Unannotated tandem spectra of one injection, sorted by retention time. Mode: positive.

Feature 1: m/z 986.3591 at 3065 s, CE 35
311.8901 ... 47
324.2371 ... 74
351.3839 ... 49
486.7936 ... 89
497.4755 ... 51
552.6578 ... 53
643.2020 ... 46
647.6067 ... 41
769.3217 ... 128
882.7013 ... 123
898.5178 ... 62
899.8066 ... 155
900.5398 ... 54
907.1382 ... 144
920.1869 ... 95
953.2910 ... 149
957.1733 ... 237
965.7028 ... 637
967.6824 ... 633
970.4626 ... 1000
971.4574 ... 186

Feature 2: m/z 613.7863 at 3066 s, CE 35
157.3148 ... 490
458.0510 ... 567
521.1291 ... 601
567.5873 ... 1000

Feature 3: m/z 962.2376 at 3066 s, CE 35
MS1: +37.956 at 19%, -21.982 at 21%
485.6900 ... 458
503.3066 ... 948
916.4773 ... 688
944.9050 ... 1000

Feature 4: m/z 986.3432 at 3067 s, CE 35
354.2386 ... 166
584.3477 ... 496
633.4553 ... 74
669.6295 ... 117
706.5883 ... 147
731.1068 ... 373
731.7279 ... 146
743.5593 ... 220
756.6128 ... 349
787.9467 ... 224
824.9154 ... 426
836.7239 ... 242
943.1396 ... 1000
968.4779 ... 330

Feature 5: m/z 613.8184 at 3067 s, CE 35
205.2185 ... 386
252.2032 ... 292
316.2185 ... 74
334.0618 ... 65
415.2103 ... 284
437.2175 ... 237
532.7097 ... 152
546.0109 ... 808
595.1719 ... 1000
597.1152 ... 640

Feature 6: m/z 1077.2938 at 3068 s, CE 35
472.5228 ... 265
652.7771 ... 462
865.1442 ... 1000
889.4086 ... 872
1033.5594 ... 979
1063.6584 ... 185

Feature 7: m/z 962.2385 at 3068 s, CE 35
750.1053 ... 1000
750.8386 ... 220
805.4737 ... 262
878.8730 ... 252
887.3481 ... 252
950.9020 ... 619

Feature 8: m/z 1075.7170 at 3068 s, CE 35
363.6931 ... 1000

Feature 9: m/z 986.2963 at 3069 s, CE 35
567.9713 ... 175
633.8648 ... 789
785.7544 ... 184
818.1250 ... 128
826.8778 ... 193
831.0446 ... 411
896.2521 ... 414
937.6033 ... 168
942.7185 ... 1000
948.1937 ... 903
949.7129 ... 75
957.2891 ... 95
966.1284 ... 194

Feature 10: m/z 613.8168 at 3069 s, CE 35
279.2793 ... 141
281.0780 ... 449
304.8546 ... 368
374.1465 ... 755
396.3404 ... 221
426.0040 ... 266
451.2740 ... 527
455.2075 ... 197
568.0756 ... 131
572.3828 ... 199
577.8630 ... 734
579.6977 ... 429
590.4771 ... 799
592.3953 ... 369
595.6046 ... 1000
596.6736 ... 597

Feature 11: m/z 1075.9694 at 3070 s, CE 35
654.6111 ... 101
742.5369 ... 75
754.1733 ... 285
899.8727 ... 88
916.1316 ... 101
916.8392 ... 228
979.7424 ... 365
1019.0815 ... 141
1030.8459 ... 832
1042.5322 ... 1000

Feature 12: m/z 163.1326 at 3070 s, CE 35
88.9253 ... 229
106.9767 ... 1000
145.0492 ... 67

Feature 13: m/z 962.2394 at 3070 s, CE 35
743.5843 ... 1000

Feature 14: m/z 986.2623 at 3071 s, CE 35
942.7666 ... 1000
943.9133 ... 546

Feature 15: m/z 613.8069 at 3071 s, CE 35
242.9924 ... 411
267.3075 ... 167
438.8458 ... 214
472.8928 ... 714
490.3985 ... 310
514.8088 ... 201
553.3701 ... 1000
576.9423 ... 184
596.1591 ... 695

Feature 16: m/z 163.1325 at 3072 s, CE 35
88.9216 ... 212
100.9178 ... 61
106.9549 ... 1000
145.0304 ... 57

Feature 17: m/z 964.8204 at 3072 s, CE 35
386.7212 ... 73
755.1982 ... 84
770.2596 ... 157
801.5651 ... 250
879.7601 ... 388
887.6019 ... 1000
916.6877 ... 194
922.4059 ... 406
923.6522 ... 841
946.4263 ... 172

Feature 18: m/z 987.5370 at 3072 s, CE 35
743.6224 ... 203
843.5756 ... 56
845.4014 ... 60
865.9252 ... 219
899.9987 ... 1000
916.1925 ... 456
927.7183 ... 245
951.1252 ... 498
953.9327 ... 365

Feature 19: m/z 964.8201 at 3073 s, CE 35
273.8136 ... 356
603.0657 ... 114
667.4597 ... 293
828.6120 ... 731
846.9915 ... 107
894.8730 ... 299
945.6445 ... 1000

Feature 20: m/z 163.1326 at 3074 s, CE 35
88.9422 ... 281
106.9399 ... 1000
144.9973 ... 52

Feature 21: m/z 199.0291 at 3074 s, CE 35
68.9228 ... 50
82.9962 ... 163
97.0946 ... 156
100.0384 ... 71
106.9550 ... 87
110.9444 ... 141
122.9853 ... 57
124.9833 ... 72
157.9509 ... 1000
163.1177 ... 62
180.0234 ... 192
181.0617 ... 109

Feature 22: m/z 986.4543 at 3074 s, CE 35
545.3892 ... 109
632.8740 ... 73
892.6940 ... 92
918.3501 ... 1000
959.1292 ... 682
960.3031 ... 116

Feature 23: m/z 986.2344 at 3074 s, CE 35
574.6466 ... 645
729.2375 ... 1000
921.5789 ... 339

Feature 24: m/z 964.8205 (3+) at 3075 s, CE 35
1774.2528 ... 115
1779.7766 ... 93
1809.7704 ... 60
1848.1038 ... 202
1851.0481 ... 63
1865.8986 ... 53
1884.8446 ... 140
1893.7596 ... 76
1916.7931 ... 99
1924.2472 ... 65
1930.4725 ... 55
1933.6625 ... 748
1938.8053 ... 233
1943.0789 ... 47
1952.2787 ... 72
1955.2649 ... 64
1956.6604 ... 245
1960.0133 ... 85
1968.0192 ... 86
1969.5128 ... 130
1975.1228 ... 78
1976.6667 ... 189
1979.2233 ... 414
1984.4503 ... 1000
1986.6765 ... 170
1988.1857 ... 158
1989.2854 ... 151
1990.1256 ... 56

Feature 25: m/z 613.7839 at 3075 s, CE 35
374.2703 ... 195
586.3814 ... 1000
594.9871 ... 166
604.6077 ... 810

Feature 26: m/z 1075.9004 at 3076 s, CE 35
385.5246 ... 1000
930.2979 ... 757
1032.7948 ... 499

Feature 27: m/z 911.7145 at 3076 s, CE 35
830.8641 ... 1000

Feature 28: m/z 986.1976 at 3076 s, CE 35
683.6168 ... 658
732.0263 ... 796
975.9546 ... 1000

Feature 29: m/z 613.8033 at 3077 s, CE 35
186.1804 ... 271
306.4526 ... 1000

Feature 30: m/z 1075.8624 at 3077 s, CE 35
428.4494 ... 232
688.0363 ... 1000
748.6453 ... 428
977.7051 ... 217

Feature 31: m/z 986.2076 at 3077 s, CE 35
528.7095 ... 166
549.9813 ... 115
628.6041 ... 220
788.9497 ... 206
854.1606 ... 174
898.9675 ... 265
940.3766 ... 1000

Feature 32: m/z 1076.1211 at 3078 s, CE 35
526.9886 ... 591
969.3782 ... 1000

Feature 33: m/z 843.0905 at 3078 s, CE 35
450.8248 ... 553
596.1485 ... 804
811.9969 ... 1000

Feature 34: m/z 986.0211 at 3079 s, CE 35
516.3015 ... 1000
616.4051 ... 145
814.5447 ... 246
820.0875 ... 230

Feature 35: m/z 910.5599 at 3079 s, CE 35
618.8014 ... 892
718.6509 ... 384
864.6604 ... 543
874.6204 ... 1000

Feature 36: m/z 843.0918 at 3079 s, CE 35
708.7327 ... 1000
806.8932 ... 871

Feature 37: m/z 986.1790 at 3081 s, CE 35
547.9813 ... 139
929.6049 ... 89
965.5469 ... 1000
966.4910 ... 83

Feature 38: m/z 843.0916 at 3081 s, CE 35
588.9870 ... 1000
713.9507 ... 712
752.9915 ... 959

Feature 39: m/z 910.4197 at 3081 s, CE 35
568.4703 ... 1000

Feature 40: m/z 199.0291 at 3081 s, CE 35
70.9556 ... 59
109.1214 ... 108
121.0980 ... 59
122.1361 ... 82
123.1487 ... 265
126.1313 ... 87
150.8712 ... 201
157.9109 ... 1000

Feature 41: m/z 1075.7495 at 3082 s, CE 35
876.7196 ... 1000
963.7838 ... 312

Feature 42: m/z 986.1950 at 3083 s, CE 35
702.2178 ... 843
747.8997 ... 408
793.3811 ... 1000

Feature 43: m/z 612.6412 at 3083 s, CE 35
570.2050 ... 1000
603.0251 ... 890

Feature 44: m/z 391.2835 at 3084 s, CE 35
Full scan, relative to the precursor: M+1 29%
123.0637 ... 68
148.9485 ... 1000
150.0686 ... 112
152.8147 ... 49
163.0841 ... 187
167.0308 ... 404
168.0132 ... 428
185.2032 ... 46
204.1926 ... 40
205.0586 ... 91
209.1519 ... 115
259.8283 ... 70
261.8250 ... 137
279.0524 ... 288
279.9953 ... 395
291.8884 ... 116
298.1590 ... 73
303.0508 ... 46
304.1967 ... 46
320.2678 ... 55
328.1387 ... 82
331.9164 ... 43
338.9550 ... 99
343.3663 ... 123
357.2870 ... 46
375.2520 ... 69

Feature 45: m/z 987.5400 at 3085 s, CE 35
271.8632 ... 222
816.3752 ... 66
825.4454 ... 103
941.0121 ... 1000

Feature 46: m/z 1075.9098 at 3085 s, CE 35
466.6877 ... 548
996.7656 ... 804
1026.6152 ... 1000
1037.5734 ... 919

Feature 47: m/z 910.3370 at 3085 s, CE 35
848.6601 ... 511
859.6172 ... 1000
873.9183 ... 297

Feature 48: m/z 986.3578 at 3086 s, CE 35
273.2153 ... 750
792.3947 ... 1000

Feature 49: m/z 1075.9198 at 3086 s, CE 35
817.4669 ... 417
860.6127 ... 830
1035.9819 ... 1000

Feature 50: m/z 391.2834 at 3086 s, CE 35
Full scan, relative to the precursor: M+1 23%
143.1347 ... 116
148.9676 ... 911
150.1597 ... 214
185.2056 ... 95
221.0516 ... 522
258.1824 ... 520
262.0658 ... 251
278.7663 ... 95
287.2127 ... 1000
343.4024 ... 149
358.2227 ... 292
360.7046 ... 587
374.1023 ... 330

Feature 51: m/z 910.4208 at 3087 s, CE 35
521.8349 ... 268
793.0975 ... 896
830.3439 ... 471
846.7446 ... 1000
902.4543 ... 628

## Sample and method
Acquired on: LTQ-FT (Thermo Fisher Scientific)
This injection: blank injection
Data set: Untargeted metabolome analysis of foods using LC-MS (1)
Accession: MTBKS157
